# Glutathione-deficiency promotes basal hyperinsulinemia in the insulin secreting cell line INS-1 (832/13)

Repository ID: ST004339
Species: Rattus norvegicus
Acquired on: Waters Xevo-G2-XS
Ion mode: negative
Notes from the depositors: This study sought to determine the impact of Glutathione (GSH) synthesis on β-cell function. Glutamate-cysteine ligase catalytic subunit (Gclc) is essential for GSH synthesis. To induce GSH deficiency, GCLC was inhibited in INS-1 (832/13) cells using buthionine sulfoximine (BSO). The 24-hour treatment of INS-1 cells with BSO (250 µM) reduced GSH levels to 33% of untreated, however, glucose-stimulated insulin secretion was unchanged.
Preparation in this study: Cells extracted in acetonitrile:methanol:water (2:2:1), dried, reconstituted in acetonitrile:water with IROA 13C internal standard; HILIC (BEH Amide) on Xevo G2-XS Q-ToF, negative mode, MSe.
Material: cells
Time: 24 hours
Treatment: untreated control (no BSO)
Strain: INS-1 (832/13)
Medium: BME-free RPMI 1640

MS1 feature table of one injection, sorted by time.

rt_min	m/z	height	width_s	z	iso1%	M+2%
3.76	303.019	5.6e3	3	1	16	-
3.76	212.339	5.2e3	50	-	-	-
3.77	248.973	1.2e4	22	-	-	-
3.80	235.039	1.9e4	3	-	-	-
3.80	262.091	1.1e4	4	-	-	-
3.82	619.288	5.2e4	3	1	26	13
3.83	599.317	2.5e4	3	1	27	6
3.85	597.302	1.9e4	3	1	31	-
3.85	236.133	1.5e4	3	-	-	-
3.85	135.047	4.9e3	12	-	-	-
3.85	258.052	4.8e3	5	-	-	-
3.87	215.080	1.4e4	4	-	-	-
3.87	167.012	1.1e4	3	1	5	6
3.88	255.821	6.9e3	8	-	-	-
3.90	619.288	3.0e4	2	1	28	-
3.90	219.845	6.4e3	8	-	-	-
3.90	160.840	1.8e4	27	-	-	-
3.90	162.838	1.7e4	32	-	-	-
3.90	257.819	7.3e3	8	-	-	-
3.90	187.008	6.1e3	15	1	22	-
3.91	201.025	1.9e4	9	1	18	16
3.91	599.318	1.3e4	3	1	31	6
3.92	248.973	1.0e4	17	-	-	-
3.92	253.051	7.4e3	5	1	13	-
3.93	597.304	1.4e4	3	1	29	-
3.93	253.048	6.7e3	4	1	14	-
3.94	94.979	6.2e3	20	-	-	-
3.95	241.165	4.7e3	3	-	-	-
3.96	255.232	8.3e3	52	1	18	-
3.98	236.079	1.3e4	4	-	-	-
3.98	192.051	6.2e3	4	-	-	-
3.98	164.306	6.9e4	4	-	-	-
3.98	571.287	1.9e4	3	1	26	7
3.98	283.029	1.1e4	5	-	-	-
3.98	246.074	9.2e3	6	1	15	-
3.99	173.101	3.6e4	4	-	-	-
3.99	351.129	1.9e4	3	1	27	-
3.99	256.060	1.8e4	5	1	12	55
3.99	103.054	1.5e4	4	1	10	-
3.99	172.098	1.4e4	4	-	-	-
3.99	164.919	1.3e4	2	-	-	-
3.99	352.126	5.3e3	3	-	-	-
4.00	656.397	9.7e3	3	1	39	9
4.00	390.142	8.9e3	5	-	-	-
4.00	349.125	6.7e3	4	-	-	-
4.00	569.270	6.5e3	7	1	28	-
4.00	373.102	6.5e3	9	1	23	-
4.00	442.143	6.2e3	3	1	30	42
4.00	237.090	6.2e3	3	-	-	-
4.00	371.103	1.6e4	10	-	-	-
4.00	442.139	6.3e3	9	1	29	41
4.01	464.301	3.0e4	5	1	28	5
4.01	261.041	9.6e3	5	1	23	35
4.01	267.067	6.4e3	2	-	-	-
4.01	360.175	5.3e3	5	1	28	-
4.01	342.166	2.1e4	5	-	-	-
4.01	298.140	9.6e3	5	-	-	-
4.01	429.154	7.5e3	4	1	32	-
4.01	469.142	7.3e3	9	-	-	-
4.01	540.177	5.5e3	8	1	28	-
4.02	116.049	4.2e4	4	1	8	-
4.02	142.065	1.9e4	4	1	11	-
4.02	203.342	1.5e4	3	-	-	-
4.02	159.092	9.1e3	4	1	13	-
4.04	367.105	5.0e4	7	1	13	4
4.04	366.107	1.1e4	7	-	-	-
4.04	398.105	1.3e4	14	-	-	-
4.07	317.147	1.1e4	6	1	18	-
4.07	305.145	5.6e3	4	-	-	-
4.07	356.157	5.3e3	5	-	-	-
4.08	215.033	3.6e4	11	1	6	31
4.08	476.260	2.7e4	4	1	21	5
4.08	179.055	8.3e3	12	-	-	-
4.08	258.922	7.2e3	4	-	-	-
4.08	295.108	5.0e3	3	-	-	-
4.09	130.350	6.2e4	4	-	-	-
4.09	136.107	5.2e4	5	-	-	-
4.09	283.163	4.7e4	4	1	12	-
4.09	130.843	2.4e4	3	-	-	-
4.09	349.126	1.8e4	5	1	16	39
4.09	135.103	1.3e4	5	-	-	-
4.09	414.245	1.1e4	4	1	37	21
4.09	272.099	7.9e3	7	-	-	-
4.09	343.172	1.2e4	5	1	30	18
4.09	160.840	1.1e4	8	-	-	-
4.09	329.156	5.4e3	5	1	25	-
4.10	251.071	5.4e4	4	-	-	-
4.10	162.838	1.0e4	8	-	-	-
4.10	272.096	7.5e3	3	-	-	-
4.10	252.072	4.9e3	3	-	-	-
4.11	311.180	7.2e3	6	-	-	-
4.12	311.185	7.4e3	2	-	-	-
4.12	210.153	7.1e3	3	-	-	-
4.12	310.178	4.8e3	3	-	-	-
4.15	369.177	5.2e3	6	1	22	-
4.16	413.203	2.1e4	6	1	18	-
4.19	128.034	1.7e4	3	1	7	-
4.19	216.112	8.1e3	4	-	-	-
4.20	194.045	4.8e3	3	-	-	-
4.20	195.134	1.2e4	4	-	-	-
4.20	283.029	6.7e3	3	-	-	-
4.20	150.054	4.8e3	4	1	14	-
4.21	248.973	9.8e3	4	-	-	-
4.21	196.060	6.1e3	4	-	-	-
4.22	165.032	6.3e4	3	1	6	4
4.23	226.150	3.1e4	3	-	-	-
4.23	225.144	1.1e4	3	-	-	-
4.23	238.176	5.3e3	4	-	-	-
4.24	153.065	3.4e4	2	-	-	-
4.24	289.131	8.8e3	2	-	-	-
4.24	189.066	4.7e3	6	-	-	-
4.24	199.038	1.4e4	2	-	-	-
4.24	295.105	1.1e4	5	-	-	-
4.25	343.171	1.6e4	4	1	24	14
4.25	272.099	1.1e4	6	-	-	-
4.25	329.156	7.6e3	3	1	24	18
4.25	231.041	6.8e3	2	-	-	-
4.26	130.350	6.7e4	4	-	-	-
4.26	333.122	3.2e4	2	1	15	8
4.26	136.107	2.9e4	4	-	-	-
4.26	130.843	2.6e4	3	-	-	-
4.26	414.245	2.4e4	2	1	31	15
4.26	204.020	1.3e4	3	-	-	-
4.26	135.103	8.9e3	4	-	-	-
4.26	583.296	8.7e3	2	1	44	-
4.26	244.061	8.5e3	1	-	-	-
4.26	258.082	4.9e3	6	-	-	-
4.26	198.074	1.4e4	3	-	-	-
4.26	206.017	5.1e3	3	-	-	-
4.27	299.453	5.6e4	3	1	6	-
4.27	305.157	2.8e4	3	1	9	-
4.27	304.152	6.5e3	3	-	-	-
4.27	621.265	6.5e3	2	1	31	21
4.28	552.150	5.7e4	2	1	19	21
4.28	468.188	3.0e4	2	1	19	14
4.28	806.289	2.5e4	2	1	32	34
4.28	721.201	2.2e4	2	1	25	31
4.28	904.267	1.1e4	2	1	38	42
4.28	975.345	7.3e3	1	1	40	44
4.28	890.249	7.3e3	1	1	38	46
4.28	550.190	4.7e3	3	1	28	-
4.29	481.071	3.8e4	3	-	-	-
4.29	735.215	3.3e4	2	1	24	29
4.29	650.128	2.4e4	2	1	24	28
4.29	467.059	1.3e4	2	1	23	26
4.29	819.184	9.2e3	2	1	32	40
4.29	833.193	8.6e3	2	-	-	-
4.29	748.103	8.1e3	3	1	28	45
4.29	383.097	8.0e3	3	-	-	-
4.29	636.111	7.6e3	2	1	33	-
4.29	387.153	4.0e4	3	1	15	9
4.29	481.076	3.9e4	3	1	15	21
4.29	664.143	2.5e4	2	1	20	29
4.29	579.054	2.5e4	2	1	16	31
4.29	397.114	1.2e4	3	1	16	18
4.29	565.037	8.9e3	3	1	31	33
4.29	762.117	6.9e3	2	1	27	41
4.30	495.090	5.2e4	3	1	15	20
4.30	593.068	2.9e4	3	1	20	27
4.30	677.029	8.8e3	3	1	23	39
4.30	691.045	8.3e3	3	1	23	41
4.30	775.009	5.7e3	3	1	25	49
4.30	410.002	4.4e4	4	1	10	21
4.30	507.979	3.4e4	4	1	13	27
4.30	395.986	1.1e4	3	-	-	-
4.30	493.964	1.1e4	3	-	-	-
4.30	591.942	5.8e3	4	-	-	-
4.30	411.002	4.7e3	2	-	-	-
4.31	326.041	2.6e4	5	1	10	-
4.31	605.955	1.3e4	5	-	-	-
4.31	312.025	1.1e4	4	-	-	-
4.31	939.824	6.8e3	3	-	-	-
4.31	689.917	5.6e3	4	-	-	-
4.31	743.870	5.5e3	4	-	-	-
4.31	841.849	4.9e3	4	-	-	-
4.31	841.841	5.0e3	4	-	-	-
4.31	757.884	5.0e3	4	-	-	-
4.32	302.065	7.9e3	3	-	-	-
4.32	607.955	4.9e3	5	-	-	-
4.33	521.995	5.7e4	5	1	14	30
4.33	953.841	5.7e3	4	1	30	67
4.33	316.080	3.1e4	4	-	-	-
4.33	619.971	2.2e4	5	1	15	34
4.33	703.933	1.2e4	5	1	17	46
4.33	414.054	5.4e3	4	-	-	-
4.34	801.910	5.7e3	5	1	30	-
4.34	512.032	5.3e3	4	-	-	-
4.34	717.948	1.6e4	6	1	20	45
4.34	840.719	6.6e3	9	-	-	-
4.35	854.735	2.0e4	8	1	18	68
4.35	756.752	1.2e4	3	1	12	53
4.35	658.779	8.6e3	9	-	-	-
4.35	858.726	5.8e3	8	-	-	-
4.35	414.058	5.7e3	4	-	-	-
4.35	938.698	4.8e3	8	-	-	-
4.35	660.777	4.8e3	9	-	-	-
4.35	956.707	4.7e3	8	-	-	-
4.35	672.795	2.5e4	8	1	12	54
4.36	317.089	9.9e3	2	-	-	-
4.36	336.969	9.5e3	8	-	-	-
4.36	426.877	7.1e3	7	-	-	-
4.36	815.927	6.8e3	5	-	-	-
4.36	774.768	4.8e3	7	-	-	-
4.36	772.771	1.7e4	7	-	-	-
4.36	954.710	1.1e4	7	1	20	-
4.36	1050.692	9.4e3	7	1	25	82
4.36	328.900	8.4e3	8	-	-	-
4.36	434.946	7.6e3	8	-	-	-
4.36	619.845	6.3e3	5	-	-	-
4.36	396.979	6.3e3	10	-	-	-
4.37	966.728	4.2e4	6	-	-	-
4.37	688.808	2.5e4	7	1	13	23
4.37	869.752	8.7e3	7	-	-	-
4.37	524.858	5.0e3	6	-	-	-
4.37	1148.671	6.4e3	6	1	30	84
4.37	1065.712	4.9e3	6	-	-	-
4.38	422.888	6.2e4	6	1	7	24
4.38	618.845	6.1e4	5	-	-	-
4.38	520.866	3.6e4	5	1	9	36
4.38	968.726	3.2e4	6	1	17	30
4.38	718.820	1.9e4	5	1	14	-
4.38	952.712	1.5e4	8	-	-	-
4.38	816.798	1.5e4	5	1	17	-
4.38	144.973	1.3e4	6	-	-	-
4.38	128.958	1.1e4	9	-	-	-
4.38	226.936	1.0e4	8	-	-	-
4.38	604.835	8.9e3	2	-	-	-
4.38	702.806	7.8e3	5	-	-	-
4.38	310.897	7.0e3	8	-	-	-
4.38	408.873	5.6e3	7	-	-	-
4.38	506.851	4.8e3	4	-	-	-
4.38	717.824	4.8e3	5	-	-	-
4.38	868.751	6.2e4	6	-	-	-
4.38	870.749	4.0e4	7	1	14	27
4.38	770.773	2.9e4	7	-	-	-
4.38	636.855	1.9e4	4	-	-	-
4.38	242.949	1.6e4	6	-	-	-
4.38	1164.680	1.4e4	5	1	24	-
4.38	437.115	1.3e4	3	-	-	-
4.38	342.926	8.2e3	5	-	-	-
4.38	1180.696	7.7e3	4	1	27	40
4.38	1158.715	5.8e3	5	1	34	-
4.38	800.780	5.5e3	5	-	-	-
4.38	257.967	5.0e3	4	-	-	-
4.38	1060.736	5.0e3	5	-	-	-
4.39	686.810	5.2e4	7	1	11	-
4.39	1078.721	3.9e4	4	1	19	90
4.39	451.309	3.2e4	3	-	-	-
4.39	356.941	2.6e4	4	1	8	-
4.39	1064.708	2.5e4	5	-	-	-
4.39	886.763	2.1e4	5	1	15	19
4.39	1136.761	1.9e4	3	1	26	92
4.39	984.740	1.6e4	5	1	18	23
4.39	588.833	1.5e4	7	1	12	-
4.39	538.877	9.3e3	5	-	-	-
4.39	1014.740	8.5e3	5	-	-	-
4.39	1108.729	7.9e3	3	1	30	82
4.39	967.729	7.0e3	6	-	-	-
4.39	451.409	7.0e3	2	-	-	-
4.39	255.258	6.9e3	2	-	-	-
4.39	1112.714	6.7e3	3	1	32	82
4.39	1016.729	6.6e3	4	-	-	-
4.39	918.756	6.5e3	4	-	-	-
4.39	820.780	5.9e3	5	-	-	-
4.39	453.134	5.3e3	3	-	-	-
4.39	606.860	4.6e3	5	-	-	-
4.40	940.810	5.9e4	3	1	20	73
4.40	353.288	5.8e4	4	1	11	9
4.40	784.788	5.7e4	6	1	14	59
4.40	157.217	4.9e4	4	-	-	-
4.40	926.791	4.8e4	3	1	18	65
4.40	650.871	4.5e4	3	1	13	9
4.40	716.822	3.8e4	5	-	-	-
4.40	454.918	3.7e4	4	1	8	5
4.40	1038.787	3.4e4	3	1	21	73
4.40	1024.771	3.2e4	3	1	20	71
4.40	637.928	3.2e4	3	-	-	-
4.40	647.130	3.1e4	3	-	-	-
4.40	748.852	3.0e4	3	1	15	11
4.40	735.905	2.7e4	3	1	17	50
4.40	59.014	2.6e4	5	-	-	-
4.40	814.800	2.5e4	4	1	17	-
4.40	620.842	2.4e4	5	-	-	-
4.40	552.895	2.4e4	4	1	12	8
4.40	549.133	2.4e4	3	-	-	-
4.40	1176.700	2.1e4	4	1	24	91
4.40	846.827	2.0e4	3	1	20	15
4.40	1122.748	1.9e4	3	1	22	84
4.40	912.777	1.7e4	4	1	19	68
4.40	734.833	1.5e4	4	-	-	-
4.40	832.812	1.3e4	4	-	-	-
4.40	1082.719	1.2e4	4	1	23	27
4.40	833.883	1.2e4	3	1	21	61
4.40	1010.753	1.2e4	4	1	25	85
4.40	944.805	1.1e4	3	1	21	17
4.40	440.902	1.1e4	5	-	-	-
4.40	818.790	9.4e3	5	-	-	-
4.40	916.766	8.9e3	4	-	-	-
4.40	1042.782	8.8e3	3	1	25	-
4.40	622.836	8.7e3	6	-	-	-
4.40	1108.736	8.3e3	4	1	29	78
4.40	720.813	7.6e3	5	-	-	-
4.40	1028.766	7.6e3	4	-	-	-
4.40	930.784	7.6e3	3	-	-	-
4.40	335.928	7.5e3	4	-	-	-
4.40	1074.752	7.5e3	4	1	31	-
4.40	1174.729	6.3e3	4	-	-	-
4.40	1140.758	6.3e3	3	-	-	-
4.40	931.860	6.0e3	3	-	-	-
4.40	1126.745	5.7e3	3	-	-	-
4.40	976.775	5.1e3	4	1	29	77
4.40	633.112	5.1e3	3	-	-	-
4.40	1062.734	5.0e3	6	-	-	-
4.40	745.131	4.9e3	2	-	-	-
4.40	433.904	4.7e3	4	-	-	-
4.40	441.973	6.8e4	4	1	11	22
4.40	539.950	6.8e4	3	1	11	29
4.40	1066.705	2.1e4	5	1	20	39
4.40	525.935	1.9e4	5	-	-	-
4.40	343.997	1.9e4	4	1	10	20
4.40	427.957	1.7e4	5	-	-	-
4.40	1162.687	1.6e4	5	1	25	-
4.40	639.926	1.3e4	3	-	-	-
4.40	721.890	1.2e4	4	-	-	-
4.40	623.911	1.1e4	4	-	-	-
4.40	341.929	6.8e3	6	-	-	-
4.40	723.888	6.4e3	4	-	-	-
4.40	819.865	6.2e3	4	-	-	-
4.40	1166.677	6.0e3	6	-	-	-
4.40	527.933	6.0e3	5	-	-	-
4.40	241.954	6.0e3	6	-	-	-
4.40	143.977	5.5e3	7	-	-	-
4.40	1160.712	5.3e3	5	1	33	-
4.41	574.816	6.2e3	9	-	-	-
4.42	590.833	8.5e3	6	1	13	-
4.42	494.955	6.7e3	9	-	-	-
4.42	756.758	1.1e4	8	1	14	-
4.42	238.992	5.3e3	7	-	-	-
4.43	299.001	6.8e3	11	1	26	26
4.44	141.016	8.4e3	11	-	-	-
4.44	251.068	7.8e3	4	-	-	-
4.45	230.047	6.5e3	2	-	-	-
4.45	299.137	6.6e3	3	-	-	-
4.46	201.025	4.0e4	12	-	-	-
4.46	232.004	5.4e4	3	1	7	10
4.47	319.078	8.7e3	3	-	-	-
4.47	216.031	7.4e3	3	-	-	-
4.48	203.023	6.0e3	12	-	-	-
4.48	181.994	5.2e3	4	-	-	-
4.49	302.035	4.9e3	4	-	-	-
4.51	202.026	7.3e3	12	-	-	-
4.51	248.993	1.3e4	3	-	-	-
4.52	212.223	1.5e4	26	-	-	-
4.52	217.001	7.1e3	8	-	-	-
4.52	190.035	7.0e3	5	1	13	-
4.53	217.004	6.8e3	2	-	-	-
4.53	255.232	6.3e3	12	-	-	-
4.53	214.071	1.5e4	14	-	-	-
4.53	187.008	7.5e3	10	1	19	-
4.55	179.055	6.4e3	3	-	-	-
4.55	181.071	5.6e3	4	-	-	-
4.55	323.044	4.9e3	2	-	-	-
4.57	215.033	3.5e4	5	1	6	-
4.57	307.083	2.1e4	3	-	-	-
4.57	383.065	1.2e4	3	-	-	-
4.57	277.073	1.1e4	3	-	-	-
4.57	248.973	9.2e3	3	-	-	-
4.57	369.118	4.1e4	2	1	12	-
4.57	328.044	1.6e4	2	-	-	-
4.57	349.094	6.9e3	2	-	-	-
4.57	375.140	5.7e3	2	-	-	-
4.57	306.084	5.3e3	3	-	-	-
4.59	460.141	9.4e3	4	-	-	-
4.59	531.176	8.9e3	4	1	28	13
4.59	558.178	7.1e3	4	1	27	15
4.59	272.998	6.7e3	3	-	-	-
4.59	629.211	5.6e3	2	1	25	21
4.59	487.140	5.6e3	4	1	32	-
4.60	496.162	8.5e3	2	1	24	-
4.61	164.071	3.8e4	4	1	10	-
4.61	396.006	2.6e4	3	1	22	28
4.61	236.092	1.6e4	4	-	-	-
4.61	514.173	1.6e4	2	1	24	-
4.61	334.109	6.7e3	3	1	20	-
4.61	759.915	4.9e3	3	1	18	-
4.61	249.022	2.8e4	2	1	7	-
4.61	326.124	2.4e4	4	1	17	-
4.61	309.111	1.6e4	3	1	13	-
4.61	596.943	6.4e3	3	1	14	36
4.62	286.058	1.7e4	3	-	-	-
4.62	211.129	6.9e3	3	-	-	-
4.62	237.093	6.3e3	4	-	-	-
4.62	166.017	5.4e3	3	-	-	-
4.62	124.263	5.6e4	3	-	-	-
4.62	124.745	2.3e4	3	-	-	-
4.62	106.980	1.0e4	4	-	-	-
4.62	574.962	6.5e3	3	-	-	-
4.63	612.919	3.1e4	2	1	13	37
4.63	775.889	1.7e4	2	-	-	-
4.63	938.861	8.5e3	2	1	20	73
